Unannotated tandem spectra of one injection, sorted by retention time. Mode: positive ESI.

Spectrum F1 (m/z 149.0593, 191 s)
105.029:8
149.059:100

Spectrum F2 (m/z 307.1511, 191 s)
91.054:3
109.026:3
127.049:2
137.100:2
149.035:2
149.101:3
161.101:4
167.108:2
175.077:3
177.138:2
198.106:4
211.094:3
223.112:4
235.120:3
245.141:2
249.147:1
250.072:3
259.073:1
267.138:2
271.088:3
273.176:3
289.105:3
289.165:3
290.207:2
291.138:2
305.122:4
307.149:100

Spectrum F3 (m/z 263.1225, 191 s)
97.065:10
99.041:9
113.060:9
161.102:19
163.109:8
164.109:9
179.045:10
183.140:14
189.090:10
192.107:9
199.105:10
203.054:13
203.151:13
205.083:10
209.079:9
209.116:13
209.150:10
229.122:9
229.154:5
235.065:8
243.167:7
244.153:4
245.096:9
245.140:31
246.099:9
247.108:9
247.242:7
261.050:13
261.107:35
263.126:100

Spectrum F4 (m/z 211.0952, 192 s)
81.034:7
99.042:7
105.029:33
123.075:6
148.993:3
149.057:100
151.085:7
153.094:8
164.084:6
169.093:7
178.055:6
185.004:8
192.094:7
193.048:5
193.100:6
193.124:9
197.026:4
211.093:62

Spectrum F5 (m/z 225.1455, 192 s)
96.086:8
101.060:8
105.035:10
105.065:9
108.905:8
117.034:6
117.068:7
121.102:8
125.088:10
127.077:11
127.106:7
145.099:9
151.029:4
165.096:5
165.135:8
179.059:9
181.027:6
181.075:7
188.153:7
191.114:8
197.051:8
199.070:7
207.111:8
207.141:15
209.143:12
209.155:13
225.145:100

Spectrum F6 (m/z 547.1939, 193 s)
159.096:2
180.964:2
181.049:4
183.147:2
231.083:2
233.076:12
235.089:3
236.076:3
291.110:2
319.067:2
335.147:3
335.176:7
337.102:100
337.393:3
338.109:19
339.126:3
357.075:2
527.519:2

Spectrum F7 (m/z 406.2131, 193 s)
95.087:61
109.054:52
127.109:47
137.038:54
163.072:42
164.105:43
169.083:44
171.081:59
173.136:45
175.119:50
177.121:43
179.072:47
191.101:51
211.088:42
213.109:41
218.060:39
221.145:43
225.123:43
233.083:79
233.118:62
235.115:44
239.048:46
243.061:100
246.142:45
249.136:50
251.057:46
263.114:41
305.159:39
311.036:63
333.205:39
343.236:47
371.133:60
395.707:43
404.148:50
404.207:43
404.337:39

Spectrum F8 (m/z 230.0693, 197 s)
100.992:4
104.991:6
105.033:100
106.037:7
107.036:5
137.011:4
145.016:8
149.024:4
149.059:25
150.066:24
160.946:5
160.969:12
160.990:19
162.995:6
163.008:6
163.026:5
178.998:14
180.017:6
181.038:8
196.917:4
196.968:4
197.010:36
207.054:16
211.025:4
211.098:8
211.133:7
212.015:6
212.055:5
212.092:9
213.102:12
215.021:75
216.023:6
225.064:20
226.074:5

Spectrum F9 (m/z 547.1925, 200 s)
233.079:19
337.104:100
338.106:17
339.107:2

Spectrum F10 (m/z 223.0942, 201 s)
97.087:4
101.057:1
105.039:5
109.046:4
123.092:4
137.093:3
149.057:5
149.098:4
161.101:4
162.084:4
163.034:4
181.123:4
183.094:7
205.065:5
205.119:13
205.146:3
207.090:3
207.150:4
217.060:3
221.248:2
223.091:100

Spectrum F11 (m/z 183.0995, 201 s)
82.081:12
123.085:7
137.088:9
141.961:5
165.062:14
165.079:10
165.123:9
166.138:12
177.951:8
183.098:100

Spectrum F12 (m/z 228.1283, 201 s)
83.050:14
95.045:17
99.051:21
105.031:29
106.034:10
113.098:14
119.082:18
123.070:19
125.061:16
125.102:29
133.074:16
149.054:63
149.089:15
150.066:14
152.099:6
155.831:5
163.114:27
167.065:5
169.127:15
171.110:17
173.206:17
175.098:10
185.058:14
189.089:13
189.114:100
191.102:8
207.131:14
209.152:44
210.116:30
211.022:12
211.097:97
211.130:21
212.080:20
212.102:27
225.090:12

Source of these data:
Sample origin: Homo sapiens
Acquired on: maXis
Material: skin swab
Method: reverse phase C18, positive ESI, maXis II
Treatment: decomposition of donor body outdoors
Extract: 80% methanol
Clinical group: deceased
Dataset: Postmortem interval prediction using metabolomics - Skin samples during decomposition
